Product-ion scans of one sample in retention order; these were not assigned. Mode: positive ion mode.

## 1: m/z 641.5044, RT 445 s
71.0875 7
85.1035 11
89.0622 55
90.0655 4
113.1360 5
117.0939 6
127.1526 8
133.0897 100
134.0927 8
177.1174 38
183.2159 12
221.1443 7
270.3240 5
325.2083 14
337.1154 12
340.2303 16
340.7325 6
362.2439 15
362.7449 6
384.2563 8
406.2726 6
406.7737 6
428.2862 42
428.7868 19
429.2890 6
575.4330 16
592.3981 9
638.4343 7

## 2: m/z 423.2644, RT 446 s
134.9882 11
152.9993 46
162.9840 33
180.9952 100
181.9985 5
199.0064 16
237.0592 4

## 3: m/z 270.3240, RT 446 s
102.9289 5
136.9339 10
136.9933 5
145.9970 13
146.9580 5
154.9456 9
163.0307 5
164.9682 7
172.9574 9
174.9510 19
181.0418 6
182.9779 11
183.0835 5
190.9682 6
192.9632 44
200.9878 7
207.0592 10
208.9590 15
210.9753 73
226.9691 23
228.9851 100
239.0439 13
244.9794 7
246.9977 11
251.0894 8
257.0533 33
267.0393 19
270.3229 38

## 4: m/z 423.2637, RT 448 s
134.9880 10
152.9993 42
162.9840 32
180.9951 100
181.9987 5
199.0065 15
237.0595 4

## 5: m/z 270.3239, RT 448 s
118.9226 5
136.9346 12
136.9922 6
145.9973 6
154.9467 12
161.0706 5
164.9667 6
172.9574 12
174.9518 15
182.9786 7
190.9660 8
192.9627 39
200.9898 10
207.0599 8
208.9596 11
210.9744 67
221.0326 5
226.9690 19
228.9852 100
239.0419 11
244.9795 9
246.9978 10
249.0277 9
251.0886 5
254.9638 8
257.0552 23
267.0389 19
270.3231 25

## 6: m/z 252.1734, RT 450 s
100.9935 36
113.0397 14
119.0046 41
126.0480 32
133.0195 5
135.0524 11
137.0165 18
139.0552 38
143.0066 6
145.0218 45
148.0606 31
160.0625 9
161.0158 5
161.0704 100
163.0324 94
179.0301 7
181.0439 70
182.9798 5
189.0485 49
205.0447 7
207.0600 99
208.0642 12
210.9748 11
225.0701 21
228.9842 17
230.1591 12
233.0772 48
252.1761 25

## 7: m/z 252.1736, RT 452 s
98.9768 6
100.9930 30
113.0397 11
119.0053 38
126.0464 25
135.0563 6
137.0168 21
139.0562 47
143.0070 10
145.0222 44
148.0606 31
155.0307 6
161.0169 11
161.0693 84
163.0321 88
181.0437 69
182.0481 8
189.0485 44
207.0596 100
211.0534 4
225.0709 14
233.0740 34
234.0777 6
249.0744 8
252.1746 29

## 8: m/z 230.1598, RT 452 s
100.0310 5
100.9934 32
105.0357 11
113.0409 13
119.0051 49
122.0461 5
124.9963 6
126.0486 29
135.0523 7
137.0158 40
139.0562 22
143.0070 10
145.0215 51
148.0607 6
151.0283 6
161.0191 19
163.0319 95
177.0480 5
179.0290 11
181.0434 100
182.0462 6
189.0500 26
197.0190 8
205.0454 6
207.0590 79
208.0634 12
215.0257 5
225.0693 16

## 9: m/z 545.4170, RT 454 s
487.3761 1
503.3427 1
543.4049 2
545.4178 100

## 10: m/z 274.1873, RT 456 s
100.9937 7
113.0431 5
117.0345 4
119.0035 15
122.0464 6
126.0471 20
135.0503 5
137.0167 8
139.0549 18
145.0208 21
148.0604 14
160.0619 7
161.0692 75
163.0320 50
163.0673 4
181.0425 42
182.0774 5
183.0822 57
189.0487 33
207.0598 100
225.0686 17
233.0749 61
247.0894 5
251.0867 84
252.0894 9
252.1753 10
255.0786 5
274.1887 82

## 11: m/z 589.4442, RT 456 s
547.3682 1
587.4302 3
589.4450 100

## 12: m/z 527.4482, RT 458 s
85.1029 3
89.0617 16
133.0891 30
177.1169 10
183.2155 4
283.1816 2
327.2105 10
509.4184 4
525.3660 100
525.8676 54

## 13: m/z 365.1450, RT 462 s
98.9784 12
105.0362 8
294.2872 8
300.8929 9
365.1450 100

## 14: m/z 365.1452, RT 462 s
121.1051 7
158.9965 7
365.1451 100

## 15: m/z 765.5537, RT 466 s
337.1162 1
449.2623 1
451.2755 1
762.5314 1
763.5234 1
765.5538 100

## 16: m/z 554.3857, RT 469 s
131.0725 1
133.0894 1
175.1360 1
505.3466 1
551.3678 2
551.8798 2
552.3746 1
554.3857 100

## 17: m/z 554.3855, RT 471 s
175.1367 1
177.1166 1
331.2216 1
551.3760 2
551.8754 1
552.3738 1
554.3853 100

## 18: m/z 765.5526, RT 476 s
133.0905 1
449.3119 13
450.3163 3
762.4800 1
763.4977 1
765.5508 100

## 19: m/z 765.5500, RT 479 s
337.1113 1
449.3121 17
450.3158 5
451.3212 1
762.5225 1
763.5244 1
765.5513 100

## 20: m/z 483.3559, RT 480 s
424.2049 9
480.2783 11
480.3256 28
480.3650 42
481.2774 14
481.3171 29
481.3613 45
483.3540 100

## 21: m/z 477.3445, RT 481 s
251.0521 32
252.0539 6
307.0770 3
307.1159 39
308.1188 7
363.1802 40
364.1840 9
419.2338 3
474.3293 3
475.3227 12
477.3443 100

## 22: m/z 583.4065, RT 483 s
89.0613 1
113.1354 1
117.0926 1
127.1516 1
133.0883 4
145.0892 1
175.1356 1
177.1160 2
221.1466 1
267.1642 1
365.1425 1
371.2366 1
395.2114 1
443.2670 1
557.3276 1
558.0269 1
558.3339 1
559.3370 1
567.4604 1
580.3912 1
580.8983 1
581.3093 1
581.3765 2
583.4069 100

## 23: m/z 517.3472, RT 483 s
457.3613 4
475.3217 2
477.3448 46
478.3480 17
479.3548 5
495.3516 2
514.3386 2
514.3797 2
515.3691 100
515.3990 96
517.3497 79

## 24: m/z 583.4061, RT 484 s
89.0621 2
117.0918 1
133.0878 2
145.0875 1
175.1362 1
177.1159 1
267.1600 1
580.3967 2
581.3854 1
583.4072 100

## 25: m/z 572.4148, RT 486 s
115.0795 18
117.0927 100
157.1250 14
175.1353 92
233.1823 24
255.1538 15
261.1159 57
262.1176 18
313.2050 27
331.2173 42
337.1094 97
338.1177 16
365.1442 56
371.2493 22
389.2612 72
447.3029 42
448.3051 24
487.3346 14
505.3480 43
545.3696 12
561.3794 14
563.3854 40
569.4036 91
569.8864 18
570.4088 54

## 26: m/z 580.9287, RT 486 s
117.0926 100
157.1067 34
175.1376 38
233.1790 28
267.1614 26
313.2071 30
331.2181 21
371.2515 22
389.2583 44
447.3008 22
505.3514 20
563.3930 29
577.3773 35
577.4203 17
577.8857 23
578.3665 33
579.3926 47

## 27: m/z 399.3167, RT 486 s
215.0300 7
383.3350 4
397.3039 27
399.3167 100

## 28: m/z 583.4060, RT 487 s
117.0926 1
175.1359 1
580.3981 1
583.4066 100

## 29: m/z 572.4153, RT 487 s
115.0765 12
117.0941 65
118.0992 10
157.1079 10
175.1367 47
176.1409 12
233.1790 21
255.1597 18
261.1154 36
313.2074 46
331.2151 27
337.1128 85
338.1119 12
365.1450 32
371.2500 15
389.2579 48
390.2594 16
429.2954 15
447.3008 50
487.3364 9
503.3261 15
505.3436 46
506.3615 14
545.3693 9
563.3875 35
569.4140 100
569.8823 22
570.4172 29

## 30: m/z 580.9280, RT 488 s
117.0935 100
175.1373 81
233.1810 52
255.1612 41
267.1622 34
313.2020 50
331.2155 46
337.1145 29
371.2464 48
389.2597 67
447.3034 66
487.3315 30
505.3415 59
563.3871 49
577.3931 48
577.8898 49
578.3910 72
578.8940 32
579.3279 30
579.3701 51
579.4263 40

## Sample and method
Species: Homo sapiens
Mass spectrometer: impact
Material: feces
Extract: methanol-water (1:1)
Method: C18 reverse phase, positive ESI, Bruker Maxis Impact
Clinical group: healthy
Project: SEED Grants - - Fecal
Tags: GNPS, SEED Grants, Metabolomics, Fecal
